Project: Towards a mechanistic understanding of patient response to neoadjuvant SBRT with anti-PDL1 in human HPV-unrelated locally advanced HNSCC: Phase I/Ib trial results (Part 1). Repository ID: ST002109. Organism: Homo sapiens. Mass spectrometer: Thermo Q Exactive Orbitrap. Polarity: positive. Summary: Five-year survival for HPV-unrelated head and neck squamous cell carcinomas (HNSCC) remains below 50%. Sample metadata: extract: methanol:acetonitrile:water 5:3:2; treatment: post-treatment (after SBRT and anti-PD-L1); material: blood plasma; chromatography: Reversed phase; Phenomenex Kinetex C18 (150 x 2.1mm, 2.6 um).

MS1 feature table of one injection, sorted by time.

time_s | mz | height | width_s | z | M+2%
2 | 172.170 | 2.2e4 | 7 | - | -
3 | 188.128 | 2.0e4 | 2 | - | -
4 | 100.012 | 2.5e4 | 7 | - | -
5 | 134.045 | 2.0e4 | 4 | - | -
5 | 71.050 | 2.2e4 | 5 | - | -
5 | 521.137 | 1.9e4 | 2 | - | -
6 | 133.050 | 2.0e4 | 2 | - | -
6 | 180.087 | 1.8e4 | 4 | - | -
7 | 109.065 | 2.1e4 | 25 | - | -
7 | 207.033 | 2.1e4 | 5 | - | -
7 | 217.105 | 3.4e4 | 4 | - | -
7 | 611.188 | 2.6e4 | 4 | - | -
7 | 138.995 | 2.2e4 | 2 | - | -
7 | 201.148 | 2.2e4 | 9 | - | -
7 | 118.034 | 2.1e4 | 2 | - | -
7 | 85.085 | 2.1e4 | 5 | - | -
7 | 133.097 | 1.9e4 | 2 | - | -
7 | 115.070 | 1.7e4 | 4 | - | -
9 | 200.201 | 2.7e4 | 28 | - | -
9 | 154.123 | 2.2e4 | 6 | - | -
9 | 658.224 | 2.9e4 | 25 | - | -
9 | 155.994 | 2.5e4 | 4 | - | -
9 | 141.102 | 2.5e4 | 6 | - | -
9 | 129.091 | 2.4e4 | 2 | - | -
9 | 129.139 | 2.4e4 | 4 | - | -
9 | 146.030 | 2.3e4 | 9 | - | -
9 | 117.103 | 2.0e4 | 5 | - | -
10 | 90.977 | 2.3e4 | 10 | - | -
10 | 200.092 | 2.3e4 | 7 | - | -
10 | 411.093 | 2.3e4 | 5 | - | -
10 | 148.097 | 2.3e4 | 18 | - | -
10 | 266.139 | 2.1e4 | 2 | - | -
10 | 207.985 | 2.1e4 | 6 | - | -
10 | 225.185 | 2.1e4 | 2 | - | -
10 | 179.107 | 2.5e4 | 19 | - | -
10 | 150.091 | 2.3e4 | 11 | - | -
10 | 485.112 | 2.2e4 | 15 | - | -
10 | 120.081 | 2.2e4 | 8 | - | -
10 | 190.979 | 2.0e4 | 7 | - | -
10 | 344.014 | 2.0e4 | 4 | - | -
11 | 129.055 | 1.3e5 | 4 | - | -
11 | 205.107 | 2.2e4 | 2 | - | -
11 | 182.092 | 2.2e4 | 9 | - | -
11 | 85.085 | 1.9e4 | 7 | - | -
11 | 613.163 | 2.3e4 | 4 | - | -
11 | 154.061 | 2.2e4 | 4 | - | -
11 | 124.041 | 2.0e4 | 5 | - | -
11 | 406.138 | 1.9e4 | 2 | - | -
11 | 113.096 | 2.1e4 | 4 | - | -
12 | 227.164 | 2.4e4 | 9 | - | -
12 | 181.026 | 2.3e4 | 6 | - | -
12 | 172.170 | 2.2e4 | 11 | - | -
12 | 118.065 | 2.2e4 | 3 | - | -
12 | 115.095 | 1.9e4 | 6 | - | -
12 | 207.033 | 2.8e4 | 10 | - | -
13 | 129.074 | 2.6e4 | 6 | - | -
13 | 337.075 | 2.5e4 | 14 | - | -
13 | 221.117 | 2.4e4 | 11 | - | -
13 | 81.034 | 2.2e4 | 9 | - | -
13 | 186.112 | 2.0e4 | 3 | - | -
13 | 447.099 | 2.0e4 | 9 | - | -
13 | 76.077 | 1.8e4 | 6 | - | -
14 | 80.026 | 2.2e4 | 5 | - | -
15 | 129.055 | 1.4e5 | 9 | - | -
15 | 201.148 | 2.3e4 | 15 | - | -
15 | 281.247 | 2.1e4 | 8 | - | -
15 | 200.128 | 2.1e4 | 12 | - | -
15 | 613.163 | 2.4e4 | 7 | - | -
15 | 146.060 | 2.0e4 | 2 | - | -
15 | 115.070 | 1.8e4 | 5 | - | -
16 | 215.164 | 2.0e4 | 3 | - | -
17 | 180.087 | 2.5e4 | 5 | - | -
17 | 595.135 | 2.2e4 | 22 | - | -
17 | 188.092 | 1.9e4 | 4 | - | -
17 | 146.030 | 1.9e4 | 2 | - | -
17 | 152.082 | 1.9e4 | 5 | - | -
17 | 668.177 | 1.8e4 | 3 | - | -
17 | 145.040 | 2.0e4 | 2 | - | -
17 | 118.034 | 1.8e4 | 3 | - | -
18 | 227.022 | 2.2e4 | 9 | - | -
18 | 182.058 | 2.0e4 | 4 | - | -
18 | 211.133 | 2.0e4 | 8 | - | -
18 | 151.087 | 1.9e4 | 4 | - | -
18 | 230.982 | 2.3e4 | 5 | - | -
18 | 116.972 | 2.0e4 | 4 | - | -
18 | 134.060 | 1.9e4 | 4 | - | -
19 | 121.040 | 2.7e4 | 22 | - | -
19 | 130.077 | 2.5e4 | 18 | - | -
19 | 105.091 | 2.3e4 | 19 | - | -
19 | 92.523 | 2.1e4 | 5 | - | -
20 | 99.014 | 3.7e4 | 13 | - | -
20 | 130.159 | 2.5e4 | 7 | - | -
20 | 129.091 | 2.3e4 | 14 | - | -
20 | 161.970 | 2.2e4 | 6 | - | -
20 | 141.102 | 2.3e4 | 18 | - | -
20 | 197.117 | 2.2e4 | 19 | - | -
20 | 73.029 | 2.1e4 | 11 | - | -
21 | 85.085 | 2.1e4 | 5 | - | -
21 | 162.112 | 2.3e4 | 7 | - | -
21 | 129.055 | 1.2e5 | 2 | - | -
21 | 90.977 | 3.4e4 | 14 | - | -
21 | 213.983 | 2.9e4 | 14 | - | -
21 | 129.139 | 2.9e4 | 14 | - | -
21 | 109.522 | 2.7e4 | 6 | - | -
21 | 182.092 | 2.5e4 | 4 | - | -
21 | 129.979 | 2.4e4 | 3 | - | -
21 | 225.185 | 2.3e4 | 12 | - | -
21 | 133.101 | 2.1e4 | 4 | - | -
21 | 100.012 | 2.0e4 | 6 | - | -
21 | 113.096 | 1.9e4 | 6 | - | -
22 | 217.105 | 2.6e4 | 12 | - | -
22 | 158.986 | 2.5e4 | 12 | - | -
22 | 193.122 | 2.3e4 | 9 | - | -
22 | 269.107 | 2.3e4 | 7 | - | -
22 | 154.123 | 2.1e4 | 7 | - | -
22 | 181.026 | 2.0e4 | 3 | - | -
22 | 611.187 | 2.0e4 | 5 | - | -
23 | 129.055 | 1.1e5 | 4 | - | -
23 | 188.092 | 2.2e4 | 5 | - | -
23 | 263.149 | 2.2e4 | 9 | - | -
25 | 131.070 | 2.8e4 | 24 | - | -
26 | 342.015 | 2.6e4 | 7 | - | -
26 | 146.030 | 2.5e4 | 5 | - | -
26 | 133.101 | 2.2e4 | 7 | - | -
26 | 266.139 | 2.0e4 | 3 | - | -
27 | 150.055 | 2.7e4 | 9 | - | -
27 | 129.074 | 2.5e4 | 6 | - | -
27 | 730.244 | 2.3e4 | 9 | - | -
27 | 190.107 | 2.3e4 | 5 | - | -
27 | 182.058 | 2.2e4 | 7 | - | -
27 | 133.050 | 2.0e4 | 5 | - | -
27 | 185.092 | 1.9e4 | 3 | - | -
28 | 161.970 | 2.4e4 | 7 | - | -
28 | 335.118 | 2.3e4 | 11 | - | -
28 | 174.128 | 2.7e4 | 14 | - | -
28 | 146.060 | 2.2e4 | 7 | - | -
28 | 120.081 | 2.1e4 | 13 | - | -
28 | 202.107 | 2.1e4 | 7 | - | -
28 | 130.159 | 2.1e4 | 7 | - | -
28 | 179.107 | 2.1e4 | 4 | - | -
28 | 81.034 | 1.9e4 | 3 | - | -
28 | 230.982 | 2.5e4 | 11 | - | -
28 | 539.146 | 2.3e4 | 7 | - | -
28 | 148.097 | 2.3e4 | 4 | - | -
28 | 204.967 | 2.2e4 | 18 | - | -
28 | 154.123 | 1.9e4 | 2 | - | -
29 | 80.025 | 2.2e4 | 4 | - | -
29 | 159.065 | 2.8e4 | 12 | - | -
30 | 142.123 | 2.6e4 | 14 | - | -
30 | 120.066 | 2.4e4 | 20 | - | -
30 | 129.102 | 2.2e4 | 12 | - | -
30 | 169.097 | 2.1e4 | 5 | - | -
30 | 129.055 | 1.2e5 | 5 | - | -
30 | 359.028 | 2.8e4 | 23 | - | -
30 | 406.138 | 2.8e4 | 2 | - | -
30 | 466.128 | 2.4e4 | 3 | - | -
30 | 117.960 | 2.3e4 | 3 | - | -
30 | 193.122 | 2.3e4 | 4 | - | -
30 | 762.179 | 2.2e4 | 6 | - | -
30 | 215.164 | 2.1e4 | 3 | - | -
30 | 116.972 | 2.0e4 | 5 | - | -
30 | 411.094 | 2.9e4 | 7 | - | -
30 | 224.128 | 2.4e4 | 7 | - | -
30 | 436.166 | 2.4e4 | 4 | - | -
30 | 112.067 | 2.0e4 | 3 | - | -
30 | 159.102 | 1.9e4 | 4 | - | -
31 | 182.092 | 2.2e4 | 5 | - | -
31 | 227.164 | 2.2e4 | 2 | - | -
31 | 253.216 | 2.6e4 | 25 | - | -
32 | 129.055 | 1.3e5 | 3 | - | -
32 | 207.033 | 2.6e4 | 7 | - | -
32 | 118.065 | 2.4e4 | 17 | - | -
32 | 200.128 | 2.3e4 | 5 | - | -
32 | 132.004 | 2.0e4 | 5 | - | -
32 | 124.040 | 2.6e5 | 2 | - | -
33 | 133.968 | 1.4e5 | 2 | - | -
33 | 211.039 | 2.8e5 | 3 | - | -
33 | 186.018 | 2.3e5 | 3 | - | -
33 | 177.007 | 2.1e5 | 3 | - | -
33 | 188.023 | 1.8e5 | 3 | - | -
33 | 107.031 | 1.8e5 | 3 | - | -
33 | 99.045 | 1.7e5 | 2 | - | -
33 | 193.002 | 1.7e5 | 2 | - | -
33 | 115.958 | 1.4e5 | 2 | - | -
33 | 158.981 | 1.4e5 | 2 | - | -
33 | 372.924 | 1.3e5 | 2 | - | -
33 | 103.039 | 1.0e5 | 2 | - | -
33 | 198.011 | 9.0e4 | 1 | - | -
33 | 174.995 | 8.7e4 | 2 | - | -
33 | 103.521 | 8.4e4 | 2 | - | -
33 | 149.016 | 2.0e5 | 2 | - | -
33 | 118.548 | 1.7e5 | 2 | - | -
33 | 184.003 | 8.4e4 | 2 | - | -
34 | 177.024 | 1.4e5 | 2 | - | -
34 | 84.038 | 2.9e5 | 3 | - | -
34 | 157.170 | 2.3e5 | 3 | - | -
34 | 177.051 | 2.1e5 | 2 | - | -
34 | 254.987 | 2.1e5 | 1 | - | -
34 | 170.012 | 2.0e5 | 3 | - | -
34 | 107.040 | 2.0e5 | 2 | - | -
34 | 159.014 | 2.0e5 | 2 | - | -
34 | 184.030 | 1.9e5 | 2 | - | -
34 | 152.535 | 1.8e5 | 1 | - | -
34 | 139.527 | 1.6e5 | 1 | - | -
34 | 161.014 | 1.5e5 | 2 | - | -
34 | 155.013 | 1.5e5 | 2 | - | -
34 | 260.977 | 1.5e5 | 2 | - | -
34 | 172.045 | 1.4e5 | 2 | - | -
34 | 161.029 | 1.4e5 | 2 | - | -
34 | 325.019 | 1.2e5 | 2 | - | -
34 | 225.503 | 1.1e5 | 2 | - | -
34 | 71.532 | 1.1e5 | 3 | - | -
34 | 231.971 | 9.8e4 | 2 | - | -
34 | 119.988 | 8.4e4 | 2 | - | -
34 | 92.043 | 8.3e4 | 2 | - | -
34 | 302.003 | 2.7e5 | 3 | - | -
34 | 283.993 | 2.6e5 | 2 | - | -
34 | 270.964 | 2.3e5 | 2 | - | -
34 | 247.948 | 2.3e5 | 2 | - | -
34 | 353.947 | 2.2e5 | 1 | - | -
34 | 268.015 | 2.2e5 | 2 | - | -
34 | 291.976 | 2.2e5 | 1 | - | -
34 | 165.051 | 2.1e5 | 1 | - | -
34 | 89.546 | 2.0e5 | 2 | - | -
34 | 65.012 | 2.0e5 | 2 | - | -
34 | 103.548 | 1.9e5 | 2 | - | -
34 | 75.033 | 1.7e5 | 1 | - | -
34 | 140.011 | 1.6e5 | 2 | - | -
34 | 92.041 | 1.5e5 | 1 | - | -
34 | 174.025 | 1.5e5 | 2 | - | -
34 | 169.529 | 1.4e5 | 2 | - | -
34 | 197.041 | 1.4e5 | 2 | - | -
34 | 106.038 | 1.3e5 | 2 | - | -
34 | 310.953 | 1.3e5 | 1 | - | -
34 | 115.059 | 1.1e5 | 1 | - | -
34 | 98.524 | 5.9e4 | 2 | - | -
35 | 299.970 | 2.6e5 | 3 | - | -
35 | 138.511 | 2.4e5 | 1 | - | -
35 | 159.024 | 2.3e5 | 1 | - | -
35 | 147.999 | 2.1e5 | 1 | - | -
35 | 115.087 | 2.0e5 | 2 | - | -
35 | 136.008 | 1.9e5 | 2 | - | -
35 | 66.020 | 1.8e5 | 2 | - | -
35 | 101.459 | 2.8e5 | 2 | - | -
35 | 103.532 | 2.8e5 | 2 | - | -
35 | 231.065 | 2.6e5 | 2 | - | -
35 | 427.067 | 2.6e5 | 3 | - | -
35 | 148.976 | 2.6e5 | 1 | - | -
35 | 437.912 | 2.6e5 | 1 | - | -
35 | 346.908 | 2.5e5 | 1 | - | -
35 | 124.544 | 2.3e5 | 2 | - | -
35 | 79.517 | 2.3e5 | 1 | - | -
35 | 91.529 | 2.2e5 | 3 | - | -
35 | 212.978 | 2.1e5 | 1 | - | -
35 | 81.018 | 2.1e5 | 3 | - | -
35 | 126.983 | 2.1e5 | 2 | - | -
35 | 80.017 | 2.0e5 | 2 | - | -
35 | 411.093 | 2.0e5 | 5 | - | -
35 | 106.964 | 1.9e5 | 1 | - | -
35 | 238.000 | 1.9e5 | 2 | - | -
35 | 177.996 | 1.9e5 | 2 | - | -
35 | 143.011 | 1.7e5 | 2 | - | -
35 | 190.002 | 1.6e5 | 3 | - | -
35 | 80.035 | 1.5e5 | 3 | - | -
35 | 181.028 | 1.4e5 | 3 | - | -
35 | 196.973 | 1.3e5 | 2 | - | -
35 | 86.026 | 1.2e5 | 3 | - | -
35 | 146.500 | 1.1e5 | 3 | - | -
35 | 88.526 | 2.9e5 | 3 | - | -
35 | 80.989 | 2.8e5 | 3 | - | -
35 | 101.528 | 2.7e5 | 3 | - | -
35 | 97.534 | 2.7e5 | 2 | - | -
35 | 224.927 | 2.5e5 | 1 | - | -
35 | 485.112 | 2.5e5 | 5 | 1 | -
35 | 649.123 | 2.4e5 | 4 | 1 | 65
35 | 157.028 | 2.3e5 | 1 | - | -
35 | 332.948 | 2.2e5 | 2 | - | -
35 | 309.130 | 2.0e5 | 7 | - | -
35 | 674.850 | 1.8e5 | 1 | - | -
35 | 74.976 | 1.7e5 | 2 | - | -
35 | 130.965 | 1.6e5 | 2 | - | -
35 | 134.012 | 1.6e5 | 2 | - | -
35 | 93.025 | 1.6e5 | 2 | - | -
35 | 633.149 | 1.6e5 | 4 | - | -
35 | 106.992 | 1.4e5 | 2 | - | -
35 | 326.931 | 1.3e5 | 2 | - | -
36 | 706.802 | 2.2e5 | 1 | - | -
36 | 292.914 | 1.9e5 | 2 | - | -
36 | 560.131 | 1.7e5 | 3 | - | -
36 | 112.038 | 1.4e5 | 2 | - | -
36 | 97.029 | 1.2e5 | 3 | - | -
36 | 90.020 | 1.1e5 | 4 | - | -
36 | 783.815 | 2.7e5 | 1 | - | -
36 | 388.857 | 2.7e5 | 1 | - | -
36 | 728.793 | 2.7e5 | 2 | - | -
36 | 592.819 | 2.6e5 | 2 | - | -
36 | 524.832 | 2.6e5 | 2 | - | -
36 | 796.780 | 2.5e5 | 1 | - | -
36 | 544.894 | 2.4e5 | 2 | - | -
36 | 968.794 | 2.1e5 | 1 | - | -
36 | 612.881 | 1.9e5 | 2 | - | -
36 | 932.754 | 1.7e5 | 1 | - | -
36 | 829.806 | 1.2e5 | 2 | - | -
36 | 353.049 | 9.5e4 | 3 | - | -
36 | 207.050 | 2.7e5 | 3 | - | -
36 | 707.840 | 2.2e5 | 1 | - | -
36 | 741.834 | 2.2e5 | 1 | - | -
36 | 343.025 | 2.0e5 | 2 | - | -
36 | 680.869 | 1.3e5 | 1 | - | -
36 | 634.150 | 9.1e4 | 3 | - | -
37 | 744.843 | 2.9e5 | 1 | - | -
37 | 812.829 | 2.5e5 | 2 | - | -
37 | 964.780 | 1.7e5 | 1 | - | -
37 | 155.079 | 1.5e5 | 4 | - | -
37 | 337.075 | 1.1e5 | 4 | - | -
37 | 257.078 | 9.8e4 | 2 | - | -
37 | 676.855 | 2.8e5 | 1 | - | -
37 | 778.837 | 2.8e5 | 2 | - | -
37 | 177.061 | 2.8e5 | 3 | - | -
37 | 810.785 | 2.7e5 | 1 | - | -
37 | 642.862 | 2.6e5 | 2 | - | -
37 | 904.777 | 2.5e5 | 1 | - | -
37 | 301.141 | 2.2e5 | 4 | - | -
37 | 930.784 | 1.9e5 | 2 | - | -
37 | 912.765 | 1.6e5 | 2 | - | -
37 | 616.855 | 1.4e5 | 1 | - | -
37 | 188.176 | 1.4e5 | 3 | - | -
37 | 674.810 | 1.3e5 | 1 | - | -
37 | 852.764 | 1.3e5 | 1 | - | -
37 | 406.952 | 9.1e4 | 2 | - | -
37 | 181.083 | 6.5e4 | 2 | - | -
37 | 776.792 | 2.8e5 | 2 | - | -
37 | 559.131 | 2.6e5 | 5 | - | -
37 | 185.042 | 2.6e5 | 3 | - | -
37 | 161.128 | 2.4e5 | 4 | - | -
37 | 834.745 | 2.4e5 | 1 | - | -
37 | 844.779 | 2.1e5 | 2 | - | -
37 | 79.990 | 2.1e5 | 2 | - | -
37 | 902.732 | 1.9e5 | 1 | - | -
37 | 412.845 | 1.8e5 | 1 | - | -
37 | 684.797 | 1.7e5 | 1 | - | -
37 | 480.833 | 1.7e5 | 1 | - | -
37 | 624.844 | 1.7e5 | 2 | - | -
37 | 548.820 | 1.5e5 | 1 | - | -
37 | 820.771 | 1.4e5 | 1 | - | -
37 | 235.056 | 1.4e5 | 2 | - | -
37 | 216.015 | 1.2e5 | 2 | - | -
37 | 561.128 | 1.1e5 | 3 | - | -
37 | 474.940 | 1.1e5 | 2 | - | -
37 | 213.075 | 1.1e5 | 1 | - | -
38 | 165.988 | 2.8e5 | 2 | - | -
38 | 271.952 | 2.7e5 | 1 | - | -
38 | 708.805 | 2.5e5 | 2 | - | -
38 | 410.976 | 2.5e5 | 1 | - | -
38 | 285.988 | 2.5e5 | 1 | - | -
38 | 170.092 | 2.0e5 | 4 | - | -
38 | 84.912 | 1.8e5 | 3 | - | -
38 | 640.818 | 1.5e5 | 2 | - | -
38 | 312.999 | 1.3e5 | 1 | - | -
38 | 792.766 | 1.0e5 | 2 | - | -
38 | 368.871 | 2.9e5 | 1 | - | -
38 | 420.884 | 2.6e5 | 1 | - | -
38 | 355.001 | 2.5e5 | 1 | - | -
38 | 248.870 | 2.5e5 | 1 | - | -
38 | 308.954 | 2.4e5 | 1 | - | -
38 | 222.988 | 2.0e5 | 1 | - | -
38 | 209.012 | 1.2e5 | 1 | - | -
38 | 220.067 | 2.5e5 | 1 | - | -
38 | 192.998 | 2.4e5 | 2 | - | -
38 | 284.995 | 1.8e5 | 3 | - | -
38 | 298.052 | 1.8e5 | 4 | - | -
38 | 148.935 | 1.5e5 | 1 | - | -
38 | 306.977 | 1.5e5 | 2 | - | -
38 | 145.097 | 1.4e5 | 3 | - | -
38 | 131.082 | 9.9e4 | 1 | - | -
39 | 94.066 | 2.7e5 | 2 | - | -
39 | 207.998 | 2.7e5 | 2 | - | -
39 | 372.087 | 2.6e5 | 2 | - | -
39 | 501.029 | 2.5e5 | 2 | - | -
39 | 139.531 | 2.5e5 | 3 | - | -
39 | 196.865 | 2.5e5 | 3 | - | -
39 | 114.893 | 2.0e5 | 2 | - | -
39 | 192.055 | 1.9e5 | 2 | - | -
39 | 229.980 | 1.9e5 | 1 | - | -
39 | 336.941 | 1.6e5 | 3 | - | -
39 | 157.061 | 1.3e5 | 5 | - | -
39 | 276.119 | 2.9e5 | 3 | - | -
39 | 117.068 | 2.7e5 | 1 | - | -
39 | 170.033 | 2.6e5 | 3 | - | -
39 | 414.045 | 2.2e5 | 2 | - | -
39 | 91.054 | 1.9e5 | 2 | - | -
39 | 234.981 | 2.9e5 | 1 | - | -
39 | 144.066 | 2.8e5 | 33 | - | -
39 | 426.212 | 2.6e5 | 2 | - | -
39 | 134.027 | 2.4e5 | 1 | - | -
39 | 113.035 | 2.2e5 | 2 | - | -
39 | 294.003 | 2.2e5 | 1 | - | -
39 | 143.034 | 2.1e5 | 69 | - | -
39 | 219.047 | 2.1e5 | 2 | - | -
39 | 80.050 | 2.0e5 | 2 | - | -
